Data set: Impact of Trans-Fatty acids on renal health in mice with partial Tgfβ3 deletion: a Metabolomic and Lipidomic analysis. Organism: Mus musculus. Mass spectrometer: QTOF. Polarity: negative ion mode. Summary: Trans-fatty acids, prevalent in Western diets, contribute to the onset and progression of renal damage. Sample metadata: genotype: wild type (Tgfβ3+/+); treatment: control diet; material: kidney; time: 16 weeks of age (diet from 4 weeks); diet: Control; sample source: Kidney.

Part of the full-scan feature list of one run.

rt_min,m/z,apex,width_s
29.01,233.945,1.3e3,29
29.01,148.954,1.0e3,15
29.03,670.029,1.1e3,246
29.03,330.897,1.1e3,4
29.05,957.967,1.6e3,945
29.05,598.850,1.2e3,60
29.05,592.046,1.0e3,23
29.06,329.958,1.1e3,26
29.06,1049.934,1.1e3,25
29.06,96.939,9.9e2,8
29.08,311.961,1.2e3,8
29.08,390.876,1.0e3,43
29.10,173.909,1.0e3,7
29.11,248.883,1.7e3,44
29.11,291.883,1.2e3,89
29.11,166.866,1.2e3,292
29.11,850.951,1.1e3,165
29.13,233.941,1.1e3,14
29.15,468.831,1.6e3,486
29.15,476.830,1.4e3,153
29.15,604.800,1.1e3,69
29.16,170.911,1.0e3,14
29.16,297.827,1.0e3,54
29.18,459.002,2.3e3,286
29.18,404.857,1.3e3,13
29.18,455.792,1.2e3,267
29.18,508.875,1.1e3,14
29.18,219.872,9.8e2,12
29.20,385.981,3.5e3,303
29.20,376.950,1.4e3,131
29.20,592.835,1.2e3,46
29.20,352.924,1.2e3,25
29.20,330.896,1.1e3,102
29.20,550.973,1.1e3,27
29.20,94.995,1.1e3,19
29.21,171.875,1.4e3,478
29.23,299.935,3.0e3,298
29.23,236.946,1.1e3,29
29.23,452.849,9.9e2,28
29.25,225.915,1.1e3,28
29.25,293.877,1.0e3,15
29.26,268.897,2.9e3,595
29.26,404.860,1.3e3,19
29.26,478.824,1.0e3,15
29.28,144.870,1.3e3,232
29.30,173.909,1.2e3,31
29.30,201.893,1.2e3,64
29.30,164.837,1.1e3,45
29.30,297.901,1.1e3,63
29.30,290.932,9.8e2,17
29.31,219.951,1.8e3,52
29.31,262.911,1.1e3,57
29.31,344.863,1.1e3,15
29.33,480.880,1.4e3,363
29.33,647.791,9.9e2,49
29.35,86.976,1.8e3,421
29.35,236.928,1.4e3,40
29.35,367.903,1.1e3,90
29.38,225.026,1.1e3,28
29.38,243.889,1.0e3,9
29.40,814.098,1.5e3,324
29.40,294.884,1.2e3,35
29.40,97.946,1.0e3,8
29.40,602.794,1.0e3,49
29.41,342.849,1.3e3,79
29.43,131.967,1.1e3,7
29.43,448.975,1.0e3,40
29.45,418.847,1.2e3,53
29.45,56.964,1.1e3,36
29.45,386.982,1.0e3,33
29.45,297.828,9.9e2,129
29.46,57.961,1.2e3,55
29.48,738.948,1.0e3,26
29.50,426.892,1.1e3,6
29.50,217.952,1.0e3,23
29.51,181.992,1.3e3,38
29.51,413.000,1.1e3,73
29.51,974.932,1.0e3,34
29.55,204.891,1.1e3,85
29.55,598.007,1.1e3,76
29.56,312.172,1.1e3,50
29.58,670.780,1.1e3,125
29.61,248.883,1.3e3,22
29.61,191.001,1.2e3,59
29.61,308.906,1.1e3,36
29.61,416.847,1.0e3,31
29.63,731.051,1.1e3,26
29.65,222.950,2.1e3,418
29.65,404.856,1.4e3,27
29.65,393.172,1.2e3,122
29.65,203.890,1.1e3,20
29.65,534.808,1.0e3,15
29.66,384.863,1.4e3,251
29.66,98.939,1.3e3,114
29.66,377.947,1.0e3,28
29.68,119.932,1.2e3,40
29.68,91.022,1.1e3,10
29.70,530.866,1.0e3,62
29.71,219.966,1.9e3,64
29.71,157.932,1.1e3,14
